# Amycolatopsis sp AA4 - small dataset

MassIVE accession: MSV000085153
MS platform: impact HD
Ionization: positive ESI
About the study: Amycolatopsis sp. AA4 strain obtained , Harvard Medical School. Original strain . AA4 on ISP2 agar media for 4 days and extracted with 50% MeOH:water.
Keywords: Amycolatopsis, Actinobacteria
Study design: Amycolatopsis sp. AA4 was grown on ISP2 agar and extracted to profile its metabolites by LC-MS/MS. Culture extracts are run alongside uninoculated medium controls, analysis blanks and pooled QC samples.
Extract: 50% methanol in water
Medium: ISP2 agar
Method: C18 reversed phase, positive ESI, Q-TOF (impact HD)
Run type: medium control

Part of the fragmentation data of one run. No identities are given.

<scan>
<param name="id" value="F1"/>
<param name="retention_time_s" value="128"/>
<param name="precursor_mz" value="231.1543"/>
<mz>70.0326 72.0489 82.0359 84.0517 86.0671 87.0718 108.0191 110.0432 113.0002 116.0450 125.0470 129.0768 130.0626 130.9916 136.0528 138.0122 144.0564 147.0904 153.0802 158.0048 158.0746 159.0079 160.0030 160.0566 165.0821 167.0538 176.0876 181.0751 183.0356 186.0417 190.0426 212.0203 213.0231 214.0147 229.0475 229.1403</mz>
<rel>1726 1013 709 842 1642 442 1384 871 334 821 880 717 609 725 471 471 400 400 458 4849 421 396 388 379 312 650 321 442 421 525 304 10000 1188 629 1021 388</rel>
</scan>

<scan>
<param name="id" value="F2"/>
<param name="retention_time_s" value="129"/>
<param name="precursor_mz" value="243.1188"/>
<mz>69.0385 70.0330 72.0482 84.0145 84.0512 86.0663 91.0216 93.0407 96.0150 96.0503 97.0346 98.0684 110.0429 110.9500 120.0535 126.0676 129.0402 129.0783 130.0437 130.0811 137.0517 141.0790 152.0547 152.0853 165.0318 167.0615 169.1116 177.0809 178.0378 189.0499 194.0798 197.1080 209.0781 209.1200 223.1385 224.1537</mz>
<rel>714 2184 884 7803 3518 10000 742 558 517 592 748 755 1584 469 1449 449 2422 3911 1211 578 551 646 463 2014 578 884 1605 476 612 490 483 4055 469 497 497 504</rel>
</scan>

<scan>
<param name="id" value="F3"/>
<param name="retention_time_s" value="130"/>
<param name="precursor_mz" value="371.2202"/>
<mz>84.0139 84.0505 86.0669 97.0010 110.0442 120.0531 127.0620 129.0774 130.0619 130.0815 132.0773 139.0600 141.0792 147.0892 155.0616 159.0548 169.0768 183.1299 186.1052 195.0961 197.1106 204.1176 215.1218 222.1054 223.0901 229.1374 240.1209 241.1215 256.1173 257.0604 258.1306 272.1440 317.0887 319.1490 369.1582 371.2204</mz>
<rel>480 2588 1658 518 1714 637 1398 10000 619 691 942 433 1064 732 455 666 669 531 769 684 468 644 417 565 1068 553 2844 788 474 615 977 556 461 1033 439 2744</rel>
</scan>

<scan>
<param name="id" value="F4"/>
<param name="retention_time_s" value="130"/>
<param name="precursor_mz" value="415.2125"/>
<mz>70.0333 84.0146 84.0507 86.0671 96.0144 102.0272 110.0432 112.0494 120.0553 127.0631 129.0779 130.0251 130.0613 130.0773 136.0536 141.0422 141.0798 152.0465 156.0551 157.0791 159.0545 169.0762 171.0920 183.1287 187.0506 187.0871 195.0561 197.1084 199.1606 203.0839 209.0787 216.1158 229.1383 230.1406 231.1407 244.1147</mz>
<rel>2031 577 998 528 363 947 532 435 483 295 1759 288 477 318 500 1140 553 280 420 286 1429 299 585 562 458 356 292 390 311 597 502 337 10000 883 326 295</rel>
</scan>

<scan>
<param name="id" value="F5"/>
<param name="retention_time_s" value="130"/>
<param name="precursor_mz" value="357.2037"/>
<mz>70.0336 72.0503 82.0354 84.0152 84.0500 86.0662 101.0448 110.0440 112.0597 120.0535 126.0304 128.0822 129.0776 130.0254 130.0615 136.0512 143.0953 147.0899 156.0549 158.0935 166.0789 167.0703 169.0773 175.0986 185.0836 187.0882 197.1071 199.0880 226.1018 227.0835 229.1383 230.1389 231.1094 243.1175 246.1036 249.0820</mz>
<rel>3813 1074 1005 1124 4094 2927 699 2454 1186 1630 743 1598 10000 1680 2372 1798 1598 1498 986 974 793 1143 712 1105 830 4963 818 1710 1760 1248 5781 1167 706 1068 924 743</rel>
</scan>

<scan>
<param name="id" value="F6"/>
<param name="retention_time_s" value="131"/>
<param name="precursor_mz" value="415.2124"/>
<mz>70.0329 84.0138 84.0497 86.0670 102.0272 110.0442 116.0435 120.0546 124.0147 127.0607 129.0772 130.0274 134.0212 136.0514 141.0414 141.0789 143.0938 148.0381 155.0570 156.0525 159.0545 166.0751 181.0774 183.1288 185.1460 187.0515 187.0915 187.1237 199.1628 201.1034 215.1235 229.1384 230.1425 245.0956 284.1115 415.2169</mz>
<rel>2117 424 971 976 1298 771 349 323 395 366 2466 368 300 552 1512 322 339 421 370 303 1826 445 492 436 276 508 518 375 325 376 298 10000 933 1127 462 346</rel>
</scan>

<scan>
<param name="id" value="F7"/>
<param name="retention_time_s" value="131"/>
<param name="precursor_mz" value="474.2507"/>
<mz>84.0144 86.0663 102.0272 110.0443 115.0236 118.0598 129.0776 130.0255 132.0770 143.0956 147.0899 159.0550 171.0917 183.0930 187.0525 187.0874 197.1118 201.1050 211.0899 215.1234 216.0813 226.1017 228.1187 229.1025 229.1362 230.1030 243.1205 244.0776 247.1146 279.1199 329.1710 343.1499 357.1674 361.1651 376.1772 474.2551</mz>
<rel>1444 6714 3777 1265 3313 2064 6851 2268 1318 1273 1392 3770 7109 2820 4724 2216 1359 1411 1167 1844 1848 1167 5938 10000 1562 1350 1204 8784 2000 1681 2391 2522 3799 1343 1510 1705</rel>
</scan>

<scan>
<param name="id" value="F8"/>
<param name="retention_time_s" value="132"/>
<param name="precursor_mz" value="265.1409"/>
<mz>70.0335 72.0493 73.0530 84.0509 96.0540 103.0261 107.0232 110.0459 112.0611 116.0446 120.0550 121.0577 129.0773 131.0273 132.0584 136.0392 166.0654 167.0671 173.1066 175.0998</mz>
<rel>1044 3486 519 632 232 707 241 1101 260 935 10000 788 745 289 256 274 2449 270 208 324</rel>
</scan>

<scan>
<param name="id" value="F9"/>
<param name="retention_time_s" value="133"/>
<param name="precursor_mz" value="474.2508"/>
<mz>70.0330 84.0146 84.0504 86.0665 102.0276 110.0445 115.0236 126.0293 129.0773 130.0255 130.0626 136.0495 141.0415 143.0934 159.0535 171.0927 183.0939 187.0511 187.0889 197.1096 199.0913 201.1045 215.1212 228.1184 229.1027 229.1367 230.1036 242.1360 243.1191 244.0787 245.0928 247.1123 279.1219 329.1713 357.1703 472.2701</mz>
<rel>1595 2136 2742 10000 2166 2371 3271 1445 8325 2096 1576 1810 2437 1426 4377 5503 4668 5732 4592 2036 1600 3147 1971 4321 9624 3101 1356 1595 1686 8125 1516 2277 1946 1996 2666 1696</rel>
</scan>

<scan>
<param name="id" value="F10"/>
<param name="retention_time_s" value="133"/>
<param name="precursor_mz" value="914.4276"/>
<mz>127.0146 145.0271 163.0408 230.0981 297.1444 301.1406 302.0869 325.1375 343.1487 359.1089 396.1801 398.1270 414.1902 442.2205 487.2076 497.1952 513.2609 515.2016 541.2244 568.2609 569.2592 586.2538 586.2708 587.2542 596.2637 614.2761 615.2858 639.3022 640.3002 657.3192 658.3310 667.3019 668.3048 685.3148 686.3180 914.4260</mz>
<rel>633 1368 1164 3145 654 2896 691 756 851 712 773 585 783 643 599 1348 660 1934 739 701 589 2063 2117 715 905 2423 1229 589 776 1664 739 1552 575 8140 2593 10000</rel>
</scan>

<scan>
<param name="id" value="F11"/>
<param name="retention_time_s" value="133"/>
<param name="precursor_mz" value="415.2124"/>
<mz>70.0335 84.0138 84.0504 86.0666 102.0264 110.0441 116.0444 118.0606 129.0772 136.0512 141.0432 141.0777 144.0421 147.0892 148.0359 152.0316 157.0749 159.0552 164.0617 175.0932 181.0769 183.0909 183.1299 187.0519 187.0870 201.1043 209.0821 211.0908 229.1384 230.1415 235.0672 240.1233 244.0831 245.0984 283.1245 415.2161</mz>
<rel>1857 1183 1110 1566 918 1801 630 529 3201 435 1179 829 432 839 494 427 600 1614 405 399 569 371 496 583 439 371 411 553 10000 983 371 464 379 553 450 559</rel>
</scan>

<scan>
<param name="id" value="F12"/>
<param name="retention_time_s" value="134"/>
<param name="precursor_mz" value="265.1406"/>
<mz>70.0327 72.0490 73.0508 84.0507 86.0660 103.0265 110.0456 116.0444 120.0547 121.0576 129.0777 131.0249 149.0374 166.0643</mz>
<rel>409 5337 214 608 322 831 276 581 10000 595 324 366 258 1833</rel>
</scan>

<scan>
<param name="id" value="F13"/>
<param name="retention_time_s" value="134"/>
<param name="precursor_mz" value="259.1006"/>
<mz>70.0335 72.0515 83.0185 83.0297 84.0154 84.0507 85.0504 86.0663 91.0255 95.0331 98.0294 102.0287 103.0271 110.0446 112.0489 115.0235 115.0610 120.0553 129.0773 130.0603 136.0536 139.0659 140.0598 147.0888 151.0616 153.0824 154.0410 158.0728 158.9776 159.0699 183.1304 198.1075 225.1074 244.1496 255.1520 259.0991</mz>
<rel>3618 596 676 775 676 10000 742 5439 1385 762 603 782 1259 4280 1074 789 1219 4790 6860 2114 775 742 815 1107 749 689 722 848 716 908 636 868 616 762 656 4121</rel>
</scan>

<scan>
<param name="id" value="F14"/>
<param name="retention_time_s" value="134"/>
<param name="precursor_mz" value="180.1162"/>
<mz>72.0492 84.0510 84.9308 86.0665 91.0246 96.0160 97.9428 98.9472 106.0365 108.0203 108.0537 109.0561 110.9487 112.0465 116.9614 118.9923 120.0569 121.0498 122.0592 123.0677 128.9622 129.0766 131.9816 135.0686 136.0723 146.9745 147.0887 152.9627 158.9747 162.0656 163.0657 164.0731 170.9760 171.9863 176.9872</mz>
<rel>765 10000 343 1080 657 484 371 3689 437 408 380 437 2244 343 831 338 662 1132 1470 343 977 545 545 3826 1202 549 437 446 1582 343 1882 357 2009 624 1188</rel>
</scan>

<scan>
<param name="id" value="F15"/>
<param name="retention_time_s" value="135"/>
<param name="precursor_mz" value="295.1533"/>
<mz>70.0337 72.0484 84.0153 84.0511 85.0529 86.0667 91.0257 95.0336 110.0436 112.0619 115.0599 119.0235 120.0545 121.0405 122.0412 124.0173 129.0774 130.0424 130.0612 130.0805 132.0583 136.0513 137.0553 140.0585 141.0766 146.0404 147.0204 166.0780 168.0926 175.0994 177.0800 188.0544 197.0184 209.0790 247.1034 251.1290</mz>
<rel>737 494 519 2637 357 1926 1757 362 1310 532 357 1351 970 281 340 284 2754 347 471 378 406 10000 601 355 342 408 296 289 428 416 307 296 910 453 291 456</rel>
</scan>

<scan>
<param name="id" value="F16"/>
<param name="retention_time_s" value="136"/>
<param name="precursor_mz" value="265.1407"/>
<mz>70.0335 72.0491 84.0512 86.0666 91.0246 103.0264 110.0438 116.0449 120.0550 121.0586 129.0768 131.0242 136.0505 166.0641</mz>
<rel>759 2878 805 294 278 894 539 1109 10000 799 329 246 217 995</rel>
</scan>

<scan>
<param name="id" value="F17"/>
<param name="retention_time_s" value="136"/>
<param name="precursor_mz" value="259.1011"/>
<mz>70.0337 72.0485 80.0186 84.0510 85.0531 86.0677 95.0313 98.0323 101.0738 103.0307 110.0447 110.0750 112.0127 112.0592 115.0589 116.0442 118.0363 120.0556 128.0838 129.0772 130.0619 132.0570 135.0211 139.0614 146.0430 147.0892 158.0702 175.0942 193.0701 206.1092 211.1322 213.0861 225.1555 243.1534 253.1583 259.0985</mz>
<rel>1815 468 580 10000 800 1730 544 472 422 445 2239 432 526 1788 629 458 517 5215 432 6953 2581 409 458 494 458 728 674 539 476 396 539 427 440 414 476 2125</rel>
</scan>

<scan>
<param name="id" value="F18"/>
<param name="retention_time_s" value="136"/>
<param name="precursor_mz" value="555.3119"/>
<mz>70.0335 72.0500 84.0505 86.0666 110.0434 120.0556 129.0777 130.0616 136.0533 147.0899 157.0754 175.1000 185.0731 197.1098 199.0505 203.0848 208.0941 209.0757 215.1223 217.0653 225.1060 226.1379 227.1410 244.1146 244.1510 245.0618 245.1528 288.1069 312.1386 313.1760 331.1879 359.1113 515.2757 537.2995 553.3042 555.3101</mz>
<rel>971 369 1234 898 886 410 4067 580 454 2216 1179 370 534 988 402 1221 393 501 511 1240 507 1855 373 469 8271 1014 757 1812 486 953 1992 982 489 501 2205 10000</rel>
</scan>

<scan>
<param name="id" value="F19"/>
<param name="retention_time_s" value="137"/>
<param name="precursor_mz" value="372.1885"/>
<mz>70.0325 84.0506 86.0666 102.0257 110.0446 112.0578 127.0619 129.0775 130.0253 130.0626 136.0519 141.0783 147.0907 148.0371 156.0569 157.0740 169.0759 175.1003 181.0400 181.1138 183.1302 186.1038 197.1104 198.1077 199.1610 200.1208 203.0842 204.1157 215.1208 216.1176 217.0656 261.1300 313.1759 319.1509 322.1766 331.1881</mz>
<rel>1248 2517 2588 823 1364 652 627 10000 915 581 935 756 720 1683 734 594 823 627 851 561 676 1423 1342 643 909 710 2698 618 723 1472 1880 638 1705 891 530 532</rel>
</scan>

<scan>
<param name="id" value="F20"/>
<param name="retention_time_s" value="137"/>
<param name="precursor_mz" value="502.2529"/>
<mz>70.0338 72.0489 84.0505 86.0664 102.0270 120.0407 129.0414 129.0770 130.0245 130.0618 157.1112 169.0759 169.1119 173.0724 185.1110 186.1052 187.0886 195.0938 197.1100 201.1054 213.1059 215.0865 215.1230 216.0850 230.0990 240.1185 244.0748 260.1834 279.1204 294.1713 301.1026 310.1651 387.1823 407.2226 500.2744 502.2457</mz>
<rel>1755 2866 3147 4270 1636 4114 1470 10000 1124 1112 1960 2289 2142 1185 1238 3450 5435 3240 4287 3040 7046 4998 1364 1118 1715 1290 1829 1252 2891 1443 1393 8652 1326 6929 4346 1908</rel>
</scan>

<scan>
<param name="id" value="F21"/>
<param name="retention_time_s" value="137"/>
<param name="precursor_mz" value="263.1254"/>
<mz>70.0328 72.0489 84.0503 86.0666 91.0248 103.0266 110.0451 116.0442 120.0552 121.0575 129.0784 166.0654</mz>
<rel>848 564 1343 779 200 1416 608 2773 10000 568 676 235</rel>
</scan>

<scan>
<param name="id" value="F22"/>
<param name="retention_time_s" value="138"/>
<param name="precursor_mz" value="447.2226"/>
<mz>70.0332 84.0511 86.0658 110.0445 129.0778 155.9893 167.0711 173.1090 178.1142 183.1295 184.1324 185.1452 195.0688 211.1266 212.0874 212.1287 224.0979 229.1384 234.0832 245.0983 252.0943 254.0887 267.0958 267.1504 281.1465 285.0071 323.1730 324.1173 324.1747 351.1686 353.1479 374.1838 381.1448 436.2619 438.1667 447.2238</mz>
<rel>1770 554 1129 3884 1831 657 889 660 652 10000 1407 759 1052 3618 523 524 1392 1238 863 807 2345 727 1422 745 780 729 2585 578 772 1719 716 724 1801 685 803 870</rel>
</scan>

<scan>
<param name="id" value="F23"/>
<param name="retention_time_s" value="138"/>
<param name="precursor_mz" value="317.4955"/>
<mz>70.0339 84.0146 84.0512 86.0669 110.0443 120.0544 129.0773 130.0615 136.0521 139.0611 141.0418 147.0901 155.0587 156.0552 157.0836 159.0548 159.0908 173.1085 175.0848 175.0961 176.0965 187.0524 188.0501 195.0971 197.1099 205.0988 218.1336 221.1212 222.1068 231.1082 232.1138 240.1203 244.0779 272.1586 273.1602 275.1582</mz>
<rel>1903 1500 5117 4651 10000 977 6958 2820 1223 865 1059 1631 841 2175 853 1434 1056 811 1434 1613 1186 1249 1570 878 1858 1104 1283 826 1516 7964 1183 1028 1353 2300 898 977</rel>
</scan>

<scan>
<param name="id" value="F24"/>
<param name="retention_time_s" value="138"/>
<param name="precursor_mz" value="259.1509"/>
<mz>70.0330 72.0497 84.0145 84.0503 85.0521 86.0670 91.0226 98.0306 102.0277 103.0261 110.0441 112.0102 113.0437 116.0441 120.0551 127.0268 127.0610 129.0773 130.0617 132.0782 136.0380 136.9056 139.0282 141.0771 147.0891 150.0664 153.0423 155.0944 157.0829 158.0682 161.0500 173.0494 175.0981 207.0955 242.1842 253.1438</mz>
<rel>2166 692 1105 10000 975 4973 841 742 697 1175 2659 652 602 1981 8721 682 931 5898 2240 841 2031 1409 697 926 667 712 1065 627 692 722 602 970 1320 642 627 811</rel>
</scan>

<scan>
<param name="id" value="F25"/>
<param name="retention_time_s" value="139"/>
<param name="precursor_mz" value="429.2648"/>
<mz>70.0332 86.0665 129.0780 199.1618 200.1652 203.0845 204.0872 217.1021 227.1595</mz>
<rel>1332 2146 320 1703 209 10000 970 228 240</rel>
</scan>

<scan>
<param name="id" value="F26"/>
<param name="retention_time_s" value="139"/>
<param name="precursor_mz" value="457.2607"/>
<mz>70.0330 72.0490 86.0668 129.0772 148.0376 185.1452 203.0842 213.1423 227.0860 229.1385 245.0977 246.1015</mz>
<rel>1082 341 662 451 370 1160 647 230 230 375 10000 1335</rel>
</scan>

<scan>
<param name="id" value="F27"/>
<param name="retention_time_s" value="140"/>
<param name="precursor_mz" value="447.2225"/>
<mz>70.0334 86.0664 102.0258 110.0442 129.0772 136.0497 156.0544 167.0704 173.1090 178.1136 183.1292 184.1314 185.1440 195.0681 197.1097 199.0884 211.1265 217.1027 224.0979 229.1378 234.0841 245.0989 252.0943 267.0938 267.1526 281.1457 285.0060 323.1713 324.1209 351.1675 353.1461 381.1416 436.2633 438.1722 445.2350 447.2223</mz>
<rel>2539 1986 778 5254 4663 803 734 1088 1014 741 10000 1142 1340 1190 848 926 3591 1238 1779 1650 892 1904 2859 866 753 1028 980 2607 908 2057 1074 1320 821 926 737 903</rel>
</scan>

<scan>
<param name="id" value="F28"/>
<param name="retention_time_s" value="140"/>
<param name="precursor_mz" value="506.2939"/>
<mz>70.0326 72.0493 84.0151 84.0508 86.0668 98.0332 110.0443 116.0442 120.0562 126.0294 129.0778 130.0260 136.0507 147.0903 156.0539 167.0972 169.1125 170.1161 186.1025 187.0877 187.1228 195.0940 196.0984 197.1092 198.1123 213.1060 214.1075 215.1204 258.1298 294.1701 310.1649 311.1677 347.1159 407.2224 408.2256 506.2953</mz>
<rel>1119 584 299 804 663 909 616 750 469 2429 1881 355 535 357 304 1095 3352 604 438 414 320 2600 303 3359 504 8687 1056 381 316 1143 10000 1359 568 5986 1887 815</rel>
</scan>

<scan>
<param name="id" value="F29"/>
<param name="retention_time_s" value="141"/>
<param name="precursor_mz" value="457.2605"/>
<mz>70.0333 72.0480 84.0146 84.0513 86.0666 110.0454 120.0560 129.0783 130.0250 136.0510 148.0384 166.0695 185.1455 186.1478 187.0867 187.1253 199.0879 203.0837 211.1244 215.1214 227.0889 229.1400 245.0981 246.1012 247.1019 358.1898</mz>
<rel>1116 376 369 300 1161 383 234 1221 237 284 301 205 1060 226 261 232 211 471 224 238 318 586 10000 1364 257 268</rel>
</scan>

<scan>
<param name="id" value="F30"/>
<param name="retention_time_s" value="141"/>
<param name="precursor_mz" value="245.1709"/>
<mz>69.0376 70.0328 84.0145 84.0517 85.0163 86.0665 87.0698 91.0244 102.0626 110.0450 120.0554 129.0419 129.0768 130.0407 130.0611 132.0573 132.0780 136.0475 141.0846 152.0849 166.0735 169.1105 175.0987 185.0858 197.1092 209.0714</mz>
<rel>385 980 8560 2104 387 10000 626 358 391 511 559 1399 972 321 401 243 1416 231 225 235 374 383 401 239 1506 282</rel>
</scan>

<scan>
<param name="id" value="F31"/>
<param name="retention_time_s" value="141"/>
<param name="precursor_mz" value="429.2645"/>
<mz>70.0334 72.0494 74.0291 84.0513 86.0672 98.0321 110.0450 116.0447 120.0554 127.0623 129.0775 130.0257 130.0613 136.0519 138.0315 141.0792 159.0685 166.0652 167.0648 169.0768 175.0985 186.1045 197.1115 199.1621 203.0843 204.0874 215.1210 217.1011 229.1391 245.1103 249.1091 263.1265 267.1204 268.1270 291.1212 309.1331</mz>
<rel>2681 1425 1294 2512 5264 1617 2169 3455 4011 805 6055 1228 1730 1558 842 948 1202 7925 936 930 1249 1077 1040 2148 10000 1230 2920 6152 1187 995 1071 805 2185 925 1403 2036</rel>
</scan>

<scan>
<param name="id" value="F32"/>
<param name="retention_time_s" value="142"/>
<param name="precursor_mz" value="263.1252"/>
<mz>70.0334 72.0488 84.0510 103.0268 110.0444 112.0603 116.0441 120.0551 121.0587 129.0770 135.0676</mz>
<rel>1074 212 578 1041 491 224 2068 10000 620 550 297</rel>
</scan>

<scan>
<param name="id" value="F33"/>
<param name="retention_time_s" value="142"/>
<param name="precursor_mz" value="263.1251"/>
<mz>70.0332 84.0504 86.0660 91.0246 103.0266 110.0440 116.0445 120.0550 121.0579 129.0776</mz>
<rel>874 822 374 230 1339 421 2131 10000 661 547</rel>
</scan>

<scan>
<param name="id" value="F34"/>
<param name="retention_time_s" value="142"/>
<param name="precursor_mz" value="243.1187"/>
<mz>69.0374 70.0333 84.0144 84.0516 85.0553 86.0668 87.0687 91.0248 98.0332 100.0463 103.0263 110.0445 110.0688 111.0481 112.0619 116.0432 120.0549 122.0473 125.0475 128.0101 129.0422 129.0769 130.0385 130.0615 130.0810 132.0768 135.0672 142.0268 146.0342 152.1202 156.0529 160.0399 170.0396 172.0738 195.0973 197.1107</mz>
<rel>649 1251 4426 3118 259 10000 301 443 401 298 457 1100 229 438 301 987 351 274 493 272 486 4146 274 235 327 734 251 245 245 269 296 232 232 240 409 660</rel>
</scan>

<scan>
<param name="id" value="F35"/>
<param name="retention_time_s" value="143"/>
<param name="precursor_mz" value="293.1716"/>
<mz>70.0330 72.0492 84.0150 84.0507 86.0668 101.0803 102.0280 110.0452 112.0593 119.0225 120.0551 129.0777 130.0248 130.0770 136.0512 138.1035 139.0637 141.0777 148.0379 156.0511 175.0986 181.1135 183.1292 185.1454 188.0510 195.0663 197.1115 197.1466 200.1567 210.1417 211.1282 227.0888 228.1530 240.1193 245.0995 278.2096</mz>
<rel>2725 695 1100 5215 2247 580 1024 1686 417 518 1346 10000 1111 870 3354 704 591 507 892 828 1020 1087 3167 729 723 415 430 2549 1238 1067 682 562 930 468 1097 500</rel>
</scan>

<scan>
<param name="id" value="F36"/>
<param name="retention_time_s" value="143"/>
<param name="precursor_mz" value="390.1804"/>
<mz>70.0328 84.0143 84.0505 86.0661 102.0266 110.0445 112.0135 112.0595 115.0598 116.0431 120.0554 128.0101 129.0413 129.0775 130.0245 130.0618 132.0563 132.0773 136.0514 146.0344 147.0887 156.0528 168.0823 171.0582 175.0972 195.0954 196.0778 197.1099 199.0543 213.0694 214.0911 215.1231 241.1162 243.1207 260.1827 388.1996</mz>
<rel>1940 2632 6777 5942 5669 3547 1003 1653 1013 1495 2563 1080 1621 10000 2096 6021 1003 2729 2394 1021 2910 1017 1970 1136 1674 1248 3118 4241 1143 1048 1835 1086 1115 2156 1261 2822</rel>
</scan>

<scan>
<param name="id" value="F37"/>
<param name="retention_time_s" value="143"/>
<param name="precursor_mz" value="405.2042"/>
<mz>70.0336 72.0489 84.0153 84.0512 86.0670 102.0278 110.0435 112.0590 116.0449 120.0541 127.0248 129.0778 130.0623 130.0782 136.0398 139.0647 141.0786 145.0378 147.0900 159.0710 164.0863 165.0325 166.0663 173.0373 196.1142 201.1046 210.0965 212.1112 223.0924 227.0968 230.1214 240.1191 245.1003 258.1272 323.1842 371.2145</mz>
<rel>1375 786 1066 3354 4751 623 2937 623 620 1378 1527 10000 825 838 1898 746 767 726 1033 744 1378 742 645 726 907 1501 590 1355 652 636 2244 1876 880 754 2998 581</rel>
</scan>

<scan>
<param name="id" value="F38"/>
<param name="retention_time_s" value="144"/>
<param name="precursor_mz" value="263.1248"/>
<mz>70.0330 84.0505 86.0673 93.0413 103.0263 110.0434 116.0443 120.0551 121.0581 129.0774 136.0522</mz>
<rel>938 778 343 202 1118 316 2585 10000 502 597 203</rel>
</scan>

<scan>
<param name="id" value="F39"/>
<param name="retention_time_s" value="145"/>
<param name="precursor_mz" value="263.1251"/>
<mz>70.0330 72.0495 84.0504 86.0663 93.0418 103.0268 110.0446 116.0445 120.0551 121.0580 128.0824 129.0772 130.0611</mz>
<rel>893 341 1166 436 201 1098 493 2632 10000 686 229 715 263</rel>
</scan>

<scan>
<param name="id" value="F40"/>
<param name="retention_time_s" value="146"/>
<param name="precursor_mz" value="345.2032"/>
<mz>70.0332 72.0496 84.0513 86.0666 110.0435 118.0603 120.0542 127.0612 129.0773 130.0611 136.0532 141.0776 147.0897 152.0475 155.0599 155.0959 156.0540 166.0669 169.0764 173.0710 183.0932 184.0895 186.1046 187.0885 198.0580 201.1044 212.0758 215.0835 226.1387 229.1030 232.1138 233.0971 244.1500 254.1350 301.1760 343.1895</mz>
<rel>1829 1000 2798 10000 1272 1157 1718 2488 4075 1301 993 988 1160 2976 996 831 765 996 1023 2993 2012 854 825 2131 3438 1735 1327 1230 1205 944 1041 1296 2202 1143 1746 1364</rel>
</scan>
